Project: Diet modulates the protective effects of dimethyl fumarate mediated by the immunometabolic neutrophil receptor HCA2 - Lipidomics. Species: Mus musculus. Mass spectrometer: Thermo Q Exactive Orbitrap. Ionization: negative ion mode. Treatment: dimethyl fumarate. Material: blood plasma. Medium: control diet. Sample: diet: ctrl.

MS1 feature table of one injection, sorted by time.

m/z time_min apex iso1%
1098.5483 16.54 1.0e5 -
1340.2445 16.54 9.0e4 101
1330.2165 16.54 8.7e4 -
940.6808 16.54 8.0e4 -
953.6983 16.54 7.6e4 54
1166.5348 16.54 6.7e4 -
769.6495 16.54 6.7e4 -
728.5403 16.54 6.7e4 -
1021.6853 16.54 5.4e4 -
1302.5108 16.54 4.7e4 -
868.6478 16.54 4.6e4 -
1038.6040 16.54 4.3e4 -
1010.8434 16.54 4.2e4 -
1122.7706 16.54 3.9e4 -
968.6591 16.54 3.9e4 -
826.6802 16.58 3.2e5 51
656.8879 16.58 2.8e5 13
900.6713 16.58 1.9e5 59
602.9157 16.58 1.7e5 -
848.6999 16.58 1.4e5 30
915.6888 16.58 9.7e4 52
806.8789 16.58 8.8e4 -
928.8393 16.58 7.1e4 -
1234.5229 16.58 6.0e4 -
1032.7418 16.58 6.0e4 -
787.6699 16.58 5.2e4 -
605.8904 16.58 5.1e4 -
676.6274 16.58 4.7e4 -
673.8782 16.58 4.2e4 -
466.9395 16.61 6.5e4 -
964.6626 16.61 6.3e4 71
976.7384 16.61 6.2e4 -
996.8251 16.61 5.8e4 -
537.9024 16.61 4.5e4 -
688.6030 16.65 5.7e5 37
896.6775 16.65 4.1e5 60
898.6915 16.65 2.3e5 55
715.6227 16.65 2.2e5 55
816.6500 16.65 4.5e4 -
782.6083 16.70 3.0e5 49
876.6122 16.70 1.9e5 -
784.5017 16.70 1.8e5 -
877.6135 16.70 1.8e5 47
782.5049 16.70 1.6e5 -
944.5970 16.70 1.5e5 -
962.6880 16.70 1.4e5 55
742.6591 16.70 1.4e5 -
748.5427 16.70 1.2e5 -
1420.5792 16.70 1.1e5 82
1008.7409 16.70 9.7e4 61
959.7565 16.70 8.0e4 81
914.6856 16.70 7.6e4 -
933.7421 16.70 7.4e4 -
1012.5875 16.70 6.8e4 -
1757.5403 16.70 5.5e4 -
1121.7666 16.70 4.7e4 -
1271.6026 16.70 4.5e4 -
1810.3568 16.73 7.6e5 106
1878.3435 16.73 6.9e5 112
1403.5907 16.73 6.5e5 58
849.6642 16.73 6.1e5 47
1946.3287 16.73 5.5e5 121
873.7100 16.73 5.2e5 62
941.6971 16.73 4.7e5 60
917.6507 16.73 4.5e5 55
2082.3022 16.73 4.0e5 102
914.7823 16.73 4.0e5 58
1009.6831 16.73 4.0e5 44
985.6389 16.73 3.9e5 58
1053.6264 16.73 3.7e5 62
1077.6713 16.73 3.5e5 56
1145.6589 16.73 3.2e5 64
1121.6128 16.73 3.1e5 66
1281.6317 16.73 2.9e5 70
734.5923 16.73 2.6e5 -
1080.6429 16.73 2.6e5 56
1012.6570 16.73 2.1e5 62
1325.5737 16.73 2.1e5 56
1148.6279 16.73 2.0e5 56
944.6697 16.73 2.0e5 59
765.5218 16.73 1.8e5 -
1485.5956 16.73 1.8e5 65
711.6348 16.73 1.8e5 33
862.6568 16.73 1.6e5 55
1284.6009 16.73 1.6e5 68
903.7207 16.73 1.3e5 73
680.6199 16.73 1.3e5 -
1553.5847 16.73 1.3e5 63
1005.6218 16.73 1.3e5 -
1022.7610 16.73 1.2e5 -
1057.6356 16.73 1.2e5 -
1800.3262 16.73 1.2e5 71
989.6497 16.73 1.2e5 -
2694.0177 16.73 1.1e5 113
1893.3610 16.73 1.1e5 -
1193.6113 16.73 1.1e5 -
2098.3242 16.73 1.0e5 -
1195.7794 16.73 1.0e5 74
1961.3451 16.73 9.9e4 -
2072.2735 16.73 9.9e4 112
2232.2873 16.73 9.6e4 91
1073.6090 16.73 9.5e4 -
1936.3000 16.73 8.4e4 175
867.6591 16.73 8.4e4 -
1039.6931 16.73 8.0e4 -
2164.3072 16.73 8.0e4 -
1675.5432 16.73 7.0e4 87
2354.2366 16.73 6.6e4 122
1339.5897 16.73 6.6e4 -
1107.6814 16.73 6.4e4 -
832.6067 16.73 6.2e4 -
1147.6140 16.73 6.2e4 -
1072.6064 16.73 5.4e4 -
1543.5547 16.73 5.1e4 -
1208.5834 16.73 4.7e4 -
2014.3165 16.79 4.4e5 133
1471.5791 16.79 4.0e5 70
1213.6460 16.79 3.5e5 48
876.6806 16.79 3.5e5 53
745.6138 16.79 3.3e5 54
1189.6010 16.79 3.0e5 67
2150.2884 16.79 2.7e5 131
1349.6209 16.79 2.4e5 79
1257.5872 16.79 2.4e5 53
1417.6086 16.79 2.2e5 64
1216.6168 16.79 2.1e5 57
2218.2746 16.79 2.1e5 161
1393.5641 16.79 1.6e5 62
2286.2590 16.79 1.4e5 105
2029.3339 16.79 1.4e5 -
1352.5910 16.79 1.3e5 74
2085.3087 16.79 1.2e5 -
2006.2855 16.79 1.1e5 -
2096.3175 16.79 1.1e5 -
2004.2853 16.79 1.0e5 -
1407.5797 16.79 1.0e5 -
2897.9660 16.79 9.0e4 -
1488.5666 16.79 8.8e4 76
1869.3167 16.79 8.5e4 110
2100.2902 16.79 8.3e4 -
1261.5944 16.79 8.1e4 -
800.6158 16.79 8.1e4 -
2031.3048 16.79 8.0e4 -
2166.3017 16.79 7.3e4 80
1329.5833 16.79 7.1e4 -
1107.8700 16.79 7.1e4 -
1397.5704 16.79 6.3e4 -
1203.6170 16.79 6.1e4 -
2209.2467 16.79 5.5e4 -
1176.6713 16.79 5.4e4 -
850.5640 16.79 4.4e4 -
872.6760 16.83 3.6e5 -
1539.5667 16.83 2.7e5 64
682.6364 16.83 2.5e5 32
888.6714 16.83 1.6e5 54
1607.5572 16.83 1.6e5 66
778.5790 16.83 1.4e5 -
1461.5482 16.83 1.2e5 71
1189.7662 16.83 9.7e4 85
1621.5714 16.83 9.5e4 58
1529.5366 16.83 7.9e4 67
1209.5839 16.83 7.2e4 -
1689.5587 16.83 6.3e4 -
1556.5569 16.83 5.2e4 -
1277.5722 16.83 5.0e4 -
509.4958 16.83 4.7e4 -
828.5787 16.83 4.1e4 -
1740.3746 16.88 1.3e5 -
996.7417 16.88 9.1e4 84
1944.3320 16.88 8.7e4 -
1597.5249 16.88 7.0e4 -
1665.5121 16.88 4.6e4 -
784.6248 16.92 6.4e5 42
992.6661 16.92 4.7e5 -
830.5950 16.92 2.6e5 -
900.7174 16.92 2.3e5 -
1060.6516 16.92 1.4e5 70
852.6135 16.92 1.3e5 64
871.7084 16.92 1.2e5 -
1808.3588 16.92 1.1e5 -
920.6010 16.92 7.8e4 -
686.4270 16.92 7.6e4 -
972.5908 16.92 7.5e4 63
664.6260 16.92 7.5e4 -
1128.6418 16.92 6.8e4 83
888.7172 16.92 6.6e4 -
914.6471 16.92 6.3e4 -
498.7847 16.92 5.8e4 -
988.5880 16.92 5.5e4 -
1196.6280 16.92 5.3e4 57
1106.8735 16.92 5.2e4 -
878.6735 16.92 4.9e4 -
1171.7843 16.94 1.2e5 85
1743.5300 16.94 5.3e4 -
1056.5761 16.94 4.3e4 -
646.6167 16.98 7.2e5 49
1029.7632 16.98 6.5e4 66
985.7472 16.98 6.0e4 -
760.6097 16.98 5.9e4 -
808.5220 16.98 5.1e4 -
